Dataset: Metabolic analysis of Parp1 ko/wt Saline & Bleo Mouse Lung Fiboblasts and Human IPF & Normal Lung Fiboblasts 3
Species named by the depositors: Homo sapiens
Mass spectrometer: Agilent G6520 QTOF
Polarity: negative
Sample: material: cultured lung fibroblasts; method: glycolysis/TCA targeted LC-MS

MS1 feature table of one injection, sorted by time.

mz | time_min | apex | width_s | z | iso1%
174.989 | 12.33 | 6.0e2 | 8 | - | -
136.893 | 12.33 | 6.0e2 | 20 | - | -
201.031 | 12.33 | 5.5e2 | 11 | - | -
127.001 | 12.35 | 6.5e2 | 29 | - | -
280.895 | 12.36 | 7.7e2 | 13 | - | -
200.887 | 12.36 | 7.7e2 | 17 | - | -
296.845 | 12.36 | 5.5e2 | 17 | - | -
728.995 | 12.36 | 4.9e2 | 18 | - | -
121.030 | 12.38 | 1.1e3 | 25 | - | -
165.038 | 12.38 | 1.0e3 | 15 | - | -
134.897 | 12.40 | 1.1e3 | 43 | - | -
304.854 | 12.40 | 6.6e2 | 21 | - | -
209.068 | 12.40 | 4.9e2 | 13 | - | -
328.985 | 12.41 | 9.7e2 | 15 | - | -
693.973 | 12.41 | 6.1e2 | 72 | - | -
288.903 | 12.43 | 6.0e2 | 22 | - | -
183.003 | 12.43 | 5.4e2 | 11 | - | -
116.072 | 12.43 | 4.9e2 | 19 | - | -
282.891 | 12.43 | 4.7e2 | 7 | - | -
387.022 | 12.44 | 9.8e2 | 42 | - | -
299.003 | 12.44 | 8.7e2 | 26 | - | -
882.013 | 12.44 | 5.8e2 | 12 | - | -
959.977 | 12.46 | 1.1e3 | 34 | - | -
241.215 | 12.49 | 9.5e2 | 41 | - | -
286.909 | 12.49 | 7.8e2 | 5 | - | -
245.039 | 12.49 | 5.5e2 | 15 | - | -
328.979 | 12.51 | 7.5e2 | 9 | - | -
161.008 | 12.51 | 6.4e2 | 24 | - | -
709.940 | 12.51 | 5.9e2 | 134 | - | -
238.885 | 12.53 | 9.1e2 | 39 | - | -
130.088 | 12.53 | 6.4e2 | 54 | - | -
132.919 | 12.53 | 4.9e2 | 34 | - | -
362.975 | 12.54 | 6.1e2 | 27 | - | -
286.970 | 12.56 | 6.5e2 | 17 | - | -
381.005 | 12.56 | 5.3e2 | 10 | - | -
345.010 | 12.58 | 1.1e3 | 6 | - | -
320.968 | 12.58 | 7.0e2 | 23 | - | -
422.767 | 12.58 | 4.8e2 | 10 | - | -
286.904 | 12.59 | 1.0e3 | 14 | - | -
882.023 | 12.59 | 6.5e2 | 48 | - | -
258.847 | 12.61 | 1.1e3 | 89 | - | -
280.975 | 12.61 | 8.8e2 | 12 | - | -
180.928 | 12.61 | 8.2e2 | 14 | - | -
304.855 | 12.61 | 6.8e2 | 42 | - | -
258.845 | 12.63 | 1.1e3 | 9 | - | -
304.936 | 12.63 | 1.0e3 | 52 | - | -
240.879 | 12.63 | 8.7e2 | 52 | - | -
386.939 | 12.63 | 5.5e2 | 36 | - | -
156.957 | 12.63 | 5.3e2 | 8 | - | -
362.978 | 12.63 | 5.2e2 | 14 | - | -
198.966 | 12.64 | 1.2e3 | 70 | - | -
258.984 | 12.64 | 9.3e2 | 15 | - | -
387.016 | 12.64 | 8.2e2 | 7 | - | -
352.859 | 12.64 | 6.1e2 | 23 | - | -
156.962 | 12.64 | 5.4e2 | 12 | - | -
282.889 | 12.64 | 4.7e2 | 19 | - | -
284.265 | 12.66 | 9.8e2 | 22 | - | -
262.925 | 12.66 | 8.1e2 | 9 | - | -
328.979 | 12.66 | 7.7e2 | 9 | - | -
298.841 | 12.66 | 6.8e2 | 12 | - | -
150.884 | 12.66 | 6.0e2 | 11 | - | -
296.843 | 12.68 | 5.7e2 | 40 | - | -
121.030 | 12.69 | 1.2e3 | 31 | - | -
306.855 | 12.69 | 5.2e2 | 13 | - | -
285.099 | 12.71 | 1.1e3 | 29 | - | -
306.851 | 12.71 | 6.0e2 | 31 | - | -
368.975 | 12.71 | 4.7e2 | 31 | - | -
99.005 | 12.73 | 9.3e2 | 25 | - | -
314.809 | 12.73 | 5.5e2 | 38 | - | -
132.919 | 12.73 | 5.0e2 | 35 | - | -
200.888 | 12.74 | 9.0e2 | 11 | - | -
143.021 | 12.74 | 8.3e2 | 25 | - | -
281.248 | 12.74 | 7.5e2 | 65 | - | -
257.047 | 12.74 | 7.3e2 | 15 | - | -
224.932 | 12.74 | 7.1e2 | 28 | - | -
127.001 | 12.74 | 6.4e2 | 40 | - | -
263.011 | 12.76 | 8.3e2 | 24 | - | -
362.813 | 12.76 | 5.9e2 | 67 | - | -
939.998 | 12.76 | 5.5e2 | 31 | - | -
320.967 | 12.78 | 7.9e2 | 19 | - | -
201.025 | 12.78 | 7.5e2 | 9 | - | -
116.070 | 12.78 | 5.8e2 | 7 | - | -
410.985 | 12.78 | 5.8e2 | 29 | - | -
1176.234 | 12.81 | 8.2e2 | 196 | - | -
253.217 | 12.81 | 4.9e2 | 12 | - | -
235.179 | 12.83 | 6.4e2 | 19 | - | -
728.994 | 12.83 | 6.1e2 | 97 | - | -
284.266 | 12.84 | 1.1e3 | 9 | - | -
254.960 | 12.88 | 7.7e2 | 36 | - | -
200.890 | 12.88 | 7.2e2 | 15 | - | -
194.939 | 12.88 | 6.5e2 | 12 | - | -
248.893 | 12.88 | 5.5e2 | 10 | - | -
94.979 | 12.89 | 7.1e2 | 79 | - | -
328.983 | 12.91 | 9.3e2 | 42 | - | -
387.019 | 12.91 | 9.2e2 | 10 | - | -
230.917 | 12.91 | 6.9e2 | 14 | - | -
693.972 | 12.91 | 6.8e2 | 17 | - | -
364.808 | 12.91 | 5.1e2 | 20 | - | -
171.137 | 12.93 | 1.2e3 | 123 | - | -
387.026 | 12.93 | 7.1e2 | 14 | - | -
1008.004 | 12.93 | 5.4e2 | 12 | - | -
984.001 | 12.94 | 1.1e3 | 44 | - | -
286.909 | 12.94 | 7.9e2 | 18 | - | -
257.042 | 12.94 | 6.2e2 | 13 | - | -
286.968 | 12.94 | 5.9e2 | 19 | - | -
224.933 | 12.94 | 4.9e2 | 25 | - | -
337.237 | 12.98 | 5.5e2 | 8 | - | -
199.169 | 12.98 | 5.0e2 | 23 | - | -
345.013 | 12.99 | 9.7e2 | 43 | - | -
150.885 | 12.99 | 9.4e2 | 48 | - | -
195.047 | 12.99 | 7.3e2 | 5 | - | -
856.986 | 12.99 | 6.5e2 | 20 | - | -
1007.989 | 12.99 | 5.6e2 | 16 | - | -
909.053 | 12.99 | 5.5e2 | 42 | - | -
691.977 | 13.01 | 8.5e2 | 7 | - | -
185.153 | 13.01 | 4.8e2 | 28 | - | -
156.957 | 13.02 | 6.3e2 | 17 | - | -
298.840 | 13.02 | 6.1e2 | 18 | - | -
280.893 | 13.02 | 5.9e2 | 17 | - | -
340.991 | 13.02 | 4.9e2 | 6 | - | -
134.897 | 13.04 | 9.5e2 | 33 | - | -
241.216 | 13.04 | 8.1e2 | 37 | - | -
143.107 | 13.06 | 1.1e3 | 126 | - | -
257.046 | 13.06 | 6.0e2 | 23 | - | -
238.885 | 13.07 | 8.7e2 | 26 | - | -
134.972 | 13.09 | 5.7e2 | 38 | - | -
262.930 | 13.09 | 4.9e2 | 34 | - | -
227.201 | 13.11 | 8.8e2 | 22 | - | -
258.986 | 13.11 | 7.2e2 | 22 | - | -
150.886 | 13.11 | 6.6e2 | 26 | - | -
201.027 | 13.11 | 6.2e2 | 11 | - | -
194.938 | 13.12 | 5.2e2 | 6 | - | -
198.890 | 13.14 | 1.1e3 | 7 | - | -
299.003 | 13.16 | 7.8e2 | 45 | - | -
130.087 | 13.16 | 5.7e2 | 19 | - | -
136.934 | 13.16 | 5.5e2 | 26 | - | -
882.011 | 13.16 | 5.2e2 | 5 | - | -
254.961 | 13.17 | 7.1e2 | 20 | - | -
263.010 | 13.17 | 6.5e2 | 22 | - | -
240.882 | 13.17 | 6.3e2 | 23 | - | -
235.181 | 13.17 | 6.1e2 | 39 | - | -
983.302 | 13.17 | 5.0e2 | 8 | - | -
1008.006 | 13.19 | 5.1e2 | 20 | - | -
269.242 | 13.21 | 5.7e2 | 17 | - | -
249.034 | 13.22 | 1.2e3 | 14 | - | -
200.888 | 13.22 | 9.3e2 | 54 | - | -
193.053 | 13.22 | 8.8e2 | 53 | - | -
121.031 | 13.22 | 7.4e2 | 6 | - | -
180.926 | 13.22 | 7.0e2 | 29 | - | -
856.982 | 13.22 | 6.6e2 | 26 | - | -
156.959 | 13.22 | 5.1e2 | 14 | - | -
1032.012 | 13.24 | 5.3e2 | 30 | - | -
195.050 | 13.26 | 1.2e3 | 25 | - | -
188.938 | 13.26 | 1.1e3 | 30 | - | -
204.969 | 13.27 | 7.7e2 | 13 | - | -
284.268 | 13.29 | 1.1e3 | 31 | - | -
129.090 | 13.29 | 8.3e2 | 29 | - | -
304.856 | 13.29 | 6.1e2 | 22 | - | -
286.912 | 13.31 | 1.0e3 | 8 | - | -
230.917 | 13.31 | 7.2e2 | 19 | - | -
693.973 | 13.31 | 7.2e2 | 27 | - | -
258.984 | 13.31 | 5.8e2 | 16 | - | -
276.942 | 13.31 | 5.3e2 | 7 | - | -
143.020 | 13.32 | 7.4e2 | 18 | - | -
238.883 | 13.34 | 8.2e2 | 19 | - | -
280.973 | 13.34 | 5.6e2 | 19 | - | -
143.023 | 13.34 | 4.8e2 | 15 | - | -
121.030 | 13.36 | 9.4e2 | 24 | - | -
306.852 | 13.36 | 5.4e2 | 39 | - | -
340.993 | 13.37 | 5.1e2 | 5 | - | -
250.834 | 13.39 | 6.0e2 | 24 | - | -
882.023 | 13.39 | 5.2e2 | 32 | - | -
284.264 | 13.41 | 9.4e2 | 10 | - | -
134.894 | 13.41 | 9.0e2 | 10 | - | -
136.891 | 13.41 | 6.0e2 | 33 | - | -
245.040 | 13.42 | 8.1e2 | 22 | - | -
136.937 | 13.42 | 5.2e2 | 12 | - | -
192.955 | 13.42 | 4.9e2 | 9 | - | -
581.954 | 13.44 | 8.9e2 | 49 | - | -
1080.006 | 13.47 | 7.9e2 | 119 | - | -
223.029 | 13.51 | 1.1e3 | 5 | - | -
285.101 | 13.51 | 8.0e2 | 12 | - | -
198.968 | 13.51 | 7.5e2 | 13 | - | -
709.941 | 13.51 | 5.9e2 | 14 | - | -
249.971 | 13.51 | 4.7e2 | 14 | - | -
1010.019 | 13.52 | 5.3e2 | 11 | - | -
292.893 | 13.52 | 4.7e2 | 12 | - | -
171.103 | 13.54 | 1.0e3 | 15 | - | -
222.936 | 13.54 | 8.8e2 | 9 | - | -
241.215 | 13.56 | 8.2e2 | 26 | - | -
234.925 | 13.56 | 4.9e2 | 13 | - | -
130.085 | 13.56 | 4.7e2 | 9 | - | -
238.885 | 13.57 | 5.9e2 | 20 | - | -
230.914 | 13.57 | 4.9e2 | 9 | - | -
325.019 | 13.62 | 6.1e2 | 12 | - | -
984.011 | 13.64 | 1.1e3 | 29 | - | -
581.958 | 13.64 | 7.2e2 | 103 | - | -
199.168 | 13.64 | 5.3e2 | 36 | - | -
192.956 | 13.64 | 5.0e2 | 10 | - | -
136.934 | 13.67 | 6.1e2 | 18 | - | -
98.951 | 13.69 | 5.4e2 | 8 | - | -
909.046 | 13.69 | 5.0e2 | 14 | - | -
1008.002 | 13.70 | 6.0e2 | 19 | - | -
130.088 | 13.70 | 5.8e2 | 6 | - | -
223.026 | 13.72 | 8.1e2 | 15 | - | -
174.990 | 13.72 | 5.6e2 | 9 | - | -
757.980 | 13.72 | 5.3e2 | 38 | - | -
1063.019 | 13.74 | 7.6e2 | 187 | - | -
298.999 | 13.74 | 6.0e2 | 9 | - | -
235.182 | 13.75 | 5.8e2 | 23 | - | -
176.046 | 13.77 | 8.5e2 | 18 | - | -
152.883 | 13.79 | 7.6e2 | 20 | - | -
254.959 | 13.80 | 7.7e2 | 14 | - | -
193.050 | 13.80 | 6.9e2 | 16 | - | -
994.022 | 13.82 | 5.1e2 | 15 | - | -
281.245 | 13.84 | 8.1e2 | 12 | - | -
198.963 | 13.85 | 9.6e2 | 23 | - | -
173.956 | 13.85 | 5.8e2 | 32 | - | -
174.957 | 13.85 | 5.5e2 | 8 | - | -
909.059 | 13.87 | 5.1e2 | 13 | - | -
232.993 | 13.89 | 5.0e2 | 7 | - | -
882.018 | 13.90 | 5.5e2 | 19 | - | -
253.216 | 13.90 | 5.3e2 | 32 | - | -
223.023 | 13.92 | 8.9e2 | 11 | - | -
121.029 | 13.94 | 7.8e2 | 15 | - | -
284.267 | 13.95 | 1.1e3 | 35 | - | -
1176.233 | 13.95 | 7.7e2 | 59 | - | -
193.050 | 13.97 | 5.5e2 | 5 | - | -
1008.004 | 13.97 | 5.5e2 | 11 | - | -
235.178 | 13.99 | 5.9e2 | 21 | - | -
138.016 | 14.00 | 5.6e2 | 8 | - | -
160.840 | 14.00 | 4.7e2 | 9 | - | -
130.086 | 14.02 | 5.4e2 | 9 | - | -
134.971 | 14.04 | 5.9e2 | 21 | - | -
234.923 | 14.05 | 6.5e2 | 13 | - | -
856.979 | 14.07 | 8.8e2 | 81 | - | -
299.004 | 14.07 | 6.9e2 | 41 | - | -
274.054 | 14.07 | 5.1e2 | 28 | - | -
909.053 | 14.09 | 5.6e2 | 46 | - | -
195.809 | 14.09 | 5.2e2 | 31 | - | -
285.100 | 14.10 | 1.1e3 | 13 | - | -
197.806 | 14.12 | 5.5e2 | 42 | - | -
305.019 | 14.14 | 6.8e2 | 27 | - | -
198.890 | 14.14 | 5.0e2 | 9 | - | -
257.817 | 14.14 | 4.9e2 | 10 | - | -
181.005 | 14.15 | 8.7e2 | 8 | - | -
241.216 | 14.17 | 8.7e2 | 59 | - | -
287.910 | 14.19 | 6.6e2 | 34 | - | -
248.042 | 14.19 | 6.4e2 | 16 | - | -
245.041 | 14.19 | 4.7e2 | 11 | - | -
235.182 | 14.20 | 6.5e2 | 17 | - | -
281.247 | 14.23 | 7.6e2 | 35 | - | -
152.881 | 14.23 | 7.4e2 | 14 | - | -
882.024 | 14.23 | 6.2e2 | 35 | - | -
130.090 | 14.23 | 6.1e2 | 9 | - | -
728.988 | 14.23 | 4.9e2 | 19 | - | -
181.008 | 14.25 | 5.6e2 | 37 | - | -
1032.002 | 14.25 | 4.9e2 | 14 | - | -
968.995 | 14.25 | 4.8e2 | 10 | - | -
130.086 | 14.27 | 7.0e2 | 11 | - | -
136.935 | 14.27 | 6.1e2 | 42 | - | -
223.022 | 14.28 | 7.2e2 | 25 | - | -
227.199 | 14.28 | 7.2e2 | 22 | - | -
693.971 | 14.28 | 5.8e2 | 36 | - | -
1007.990 | 14.28 | 5.6e2 | 13 | - | -
195.810 | 14.28 | 4.8e2 | 6 | - | -
193.052 | 14.30 | 8.6e2 | 32 | - | -
199.170 | 14.30 | 6.3e2 | 22 | - | -
258.918 | 14.30 | 5.0e2 | 37 | - | -
999.009 | 14.30 | 4.7e2 | 9 | - | -
173.958 | 14.32 | 7.1e2 | 29 | - | -
174.987 | 14.32 | 6.0e2 | 7 | - | -
709.941 | 14.32 | 5.1e2 | 58 | - | -
254.956 | 14.32 | 5.1e2 | 8 | - | -
198.962 | 14.33 | 5.3e2 | 12 | - | -
132.920 | 14.37 | 6.8e2 | 9 | - | -
197.807 | 14.37 | 5.9e2 | 11 | - | -
118.968 | 14.37 | 5.2e2 | 26 | - | -
134.971 | 14.37 | 5.2e2 | 24 | - | -
129.090 | 14.38 | 7.6e2 | 31 | - | -
292.893 | 14.38 | 7.5e2 | 27 | - | -
364.888 | 14.40 | 8.1e2 | 31 | - | -
199.168 | 14.40 | 7.5e2 | 19 | - | -
310.899 | 14.40 | 6.3e2 | 44 | - | -
1176.226 | 14.42 | 6.6e2 | 11 | 1 | 46
136.890 | 14.42 | 5.7e2 | 16 | - | -
287.908 | 14.42 | 5.6e2 | 12 | - | -
312.907 | 14.42 | 4.8e2 | 15 | - | -
233.923 | 14.43 | 9.8e2 | 49 | - | -
250.978 | 14.43 | 5.0e2 | 11 | - | -
981.757 | 14.43 | 4.8e2 | 10 | - | -
171.136 | 14.45 | 1.1e3 | 26 | - | -
174.952 | 14.45 | 7.3e2 | 25 | - | -
194.905 | 14.47 | 6.4e2 | 28 | - | -
958.246 | 14.47 | 6.1e2 | 13 | - | -
209.934 | 14.47 | 6.0e2 | 11 | - | -
1007.991 | 14.47 | 5.5e2 | 7 | - | -
234.922 | 14.48 | 1.1e3 | 20 | - | -
192.955 | 14.48 | 5.2e2 | 7 | - | -
366.882 | 14.50 | 6.5e2 | 9 | - | -
156.953 | 14.50 | 4.8e2 | 17 | - | -
364.890 | 14.52 | 8.5e2 | 6 | - | -
268.899 | 14.52 | 5.3e2 | 11 | - | -
269.244 | 14.53 | 6.3e2 | 25 | - | -
287.912 | 14.53 | 5.8e2 | 11 | - | -
327.013 | 14.55 | 7.5e2 | 8 | - | -
233.003 | 14.55 | 7.1e2 | 6 | - | -
250.979 | 14.55 | 6.9e2 | 7 | - | -
201.024 | 14.55 | 5.4e2 | 15 | - | -
235.182 | 14.57 | 5.5e2 | 6 | - | -
487.286 | 14.60 | 6.1e2 | 29 | - | -
345.092 | 14.62 | 5.0e2 | 12 | - | -
1007.993 | 14.62 | 4.9e2 | 7 | - | -
305.023 | 14.63 | 8.5e2 | 14 | - | -
193.055 | 14.63 | 5.4e2 | 14 | - | -
136.937 | 14.63 | 5.2e2 | 8 | - | -
835.975 | 14.65 | 4.8e2 | 13 | - | -
882.019 | 14.65 | 4.8e2 | 21 | - | -
677.956 | 14.68 | 6.4e2 | 4 | - | -
729.002 | 14.70 | 6.0e2 | 12 | - | -
241.214 | 14.70 | 5.2e2 | 9 | - | -
621.989 | 14.72 | 1.0e3 | 22 | - | -
663.339 | 14.72 | 7.0e2 | 9 | - | -
620.990 | 14.72 | 6.5e2 | 14 | - | -
248.047 | 14.72 | 6.3e2 | 9 | - | -
724.070 | 14.73 | 8.9e2 | 14 | - | -
600.008 | 14.73 | 7.5e2 | 13 | - | -
176.044 | 14.75 | 8.7e2 | 12 | - | -
284.269 | 14.75 | 8.1e2 | 8 | - | -
779.020 | 14.75 | 6.9e2 | 23 | - | -
909.048 | 14.77 | 4.8e2 | 15 | - | -
932.626 | 14.78 | 9.3e2 | 12 | - | -
408.010 | 14.78 | 8.5e2 | 16 | - | -
736.031 | 14.78 | 6.5e2 | 23 | - | -
174.990 | 14.78 | 5.7e2 | 19 | - | -
546.063 | 14.78 | 5.2e2 | 9 | - | -
328.043 | 14.80 | 9.0e2 | 20 | - | -
193.052 | 14.80 | 5.4e2 | 12 | - | -
285.100 | 14.81 | 7.7e2 | 18 | - | -
1004.637 | 14.81 | 7.5e2 | 9 | - | -
704.082 | 14.81 | 6.5e2 | 15 | - | -
601.068 | 14.81 | 6.4e2 | 11 | - | -
1063.038 | 14.81 | 5.7e2 | 9 | - | -
725.075 | 14.81 | 5.3e2 | 8 | - | -
284.265 | 14.83 | 1.1e3 | 26 | - | -
933.128 | 14.83 | 6.1e2 | 12 | - | -
1032.006 | 14.83 | 6.0e2 | 9 | - | -
1007.986 | 14.83 | 5.5e2 | 5 | - | -
210.996 | 14.83 | 4.8e2 | 17 | - | -
779.029 | 14.85 | 5.8e2 | 8 | - | -
724.063 | 14.86 | 9.6e2 | 8 | - | -
281.249 | 14.86 | 5.8e2 | 12 | - | -
426.020 | 14.86 | 5.4e2 | 15 | - | -
208.070 | 14.86 | 4.8e2 | 40 | - | -
136.890 | 14.90 | 6.8e2 | 7 | - | -
677.948 | 14.90 | 5.1e2 | 11 | - | -
241.216 | 14.91 | 7.8e2 | 30 | - | -
1005.971 | 14.93 | 9.3e2 | 37 | - | -
781.019 | 14.93 | 9.0e2 | 15 | - | -
693.969 | 14.93 | 7.4e2 | 14 | - | -
235.177 | 14.93 | 6.3e2 | 25 | - | -
782.008 | 14.95 | 7.3e2 | 35 | - | -
345.085 | 14.95 | 5.3e2 | 38 | - | -
663.327 | 14.95 | 5.2e2 | 9 | - | -
130.086 | 14.96 | 5.5e2 | 30 | - | -
258.919 | 14.98 | 6.0e2 | 5 | - | -
909.056 | 14.98 | 5.3e2 | 23 | - | -
939.992 | 15.00 | 5.4e2 | 7 | - | -
171.137 | 15.05 | 1.1e3 | 52 | - | -
248.042 | 15.05 | 7.3e2 | 54 | - | -
227.203 | 15.05 | 6.1e2 | 11 | - | -
487.284 | 15.06 | 7.5e2 | 15 | - | -
193.055 | 15.06 | 6.3e2 | 11 | - | -
263.051 | 15.06 | 4.7e2 | 17 | - | -
978.985 | 15.08 | 6.5e2 | 10 | - | -
882.014 | 15.08 | 5.5e2 | 13 | - | -
227.199 | 15.11 | 9.8e2 | 52 | - | -
983.289 | 15.11 | 5.8e2 | 12 | - | -
199.168 | 15.13 | 7.5e2 | 8 | - | -
160.842 | 15.13 | 5.3e2 | 10 | - | -
255.822 | 15.13 | 5.2e2 | 41 | - | -
287.911 | 15.16 | 6.3e2 | 7 | - | -
327.019 | 15.16 | 4.7e2 | 5 | - | -
234.921 | 15.18 | 1.0e3 | 17 | - | -
487.290 | 15.20 | 8.2e2 | 7 | - | -
1063.021 | 15.21 | 7.5e2 | 36 | - | -
882.021 | 15.21 | 6.1e2 | 51 | - | -
173.959 | 15.21 | 5.7e2 | 4 | - | -
896.015 | 15.23 | 1.2e3 | 181 | - | -
174.989 | 15.23 | 6.9e2 | 16 | - | -
130.087 | 15.23 | 5.8e2 | 58 | - | -
136.935 | 15.25 | 5.8e2 | 23 | - | -
1005.964 | 15.30 | 1.0e3 | 5 | - | -
470.255 | 15.30 | 7.0e2 | 33 | - | -
327.013 | 15.30 | 6.7e2 | 40 | - | -
1032.003 | 15.30 | 4.7e2 | 5 | - | -
194.903 | 15.31 | 7.2e2 | 19 | - | -
193.054 | 15.31 | 6.5e2 | 11 | - | -
709.941 | 15.31 | 4.8e2 | 129 | - | -
285.098 | 15.33 | 8.6e2 | 28 | - | -
